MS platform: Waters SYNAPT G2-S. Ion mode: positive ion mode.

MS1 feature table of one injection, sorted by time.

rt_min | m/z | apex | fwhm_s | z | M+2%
0.43 | 174.936 | 3.0e2 | 28 | - | -
0.57 | 105.963 | 1.1e3 | 20 | - | -
0.57 | 241.881 | 9.0e2 | 28 | - | -
0.57 | 258.887 | 8.7e2 | 36 | - | -
0.57 | 217.860 | 8.3e2 | 16 | - | -
0.57 | 355.801 | 3.7e2 | 15 | - | -
0.57 | 140.963 | 3.6e2 | 23 | - | -
0.63 | 107.960 | 7.9e2 | 20 | - | -
0.63 | 247.883 | 3.6e2 | 35 | - | -
0.63 | 318.856 | 2.9e2 | 24 | - | -
0.63 | 228.885 | 2.7e2 | 28 | - | -
0.71 | 309.851 | 3.2e2 | 44 | - | -
0.76 | 149.906 | 1.1e3 | 48 | - | -
0.76 | 131.951 | 5.8e2 | 31 | - | -
0.76 | 194.925 | 2.9e2 | 28 | - | -
0.90 | 197.907 | 3.5e2 | 56 | - | -
0.98 | 287.916 | 4.7e2 | 44 | - | -
1.03 | 217.104 | 9.7e3 | 12 | - | -
1.03 | 173.078 | 2.6e3 | 25 | - | -
1.03 | 157.083 | 2.1e3 | 16 | - | -
1.03 | 225.109 | 1.4e3 | 12 | - | -
1.03 | 301.074 | 5.9e2 | 71 | - | -
1.03 | 385.838 | 4.0e2 | 79 | - | -
1.03 | 317.850 | 3.3e2 | 76 | - | -
1.09 | 141.959 | 8.4e3 | 63 | 1 | 3
1.09 | 191.941 | 6.9e3 | 64 | - | -
1.09 | 155.003 | 4.9e3 | 63 | - | -
1.09 | 150.914 | 2.0e3 | 44 | - | -
1.09 | 173.930 | 1.1e3 | 56 | - | -
1.09 | 110.009 | 5.3e2 | 20 | - | -
1.09 | 174.006 | 4.4e2 | 40 | - | -
1.09 | 243.881 | 3.6e2 | 61 | - | -
1.09 | 288.919 | 3.5e2 | 76 | - | -
1.09 | 135.945 | 3.1e2 | 52 | - | -
1.09 | 241.887 | 3.1e2 | 36 | - | -
1.09 | 313.881 | 2.9e2 | 64 | - | -
1.09 | 407.821 | 2.9e2 | 80 | - | -
1.17 | 114.984 | 5.2e3 | 31 | 1 | -
1.17 | 174.034 | 2.8e3 | 31 | 1 | -
1.17 | 111.984 | 1.9e3 | 31 | - | -
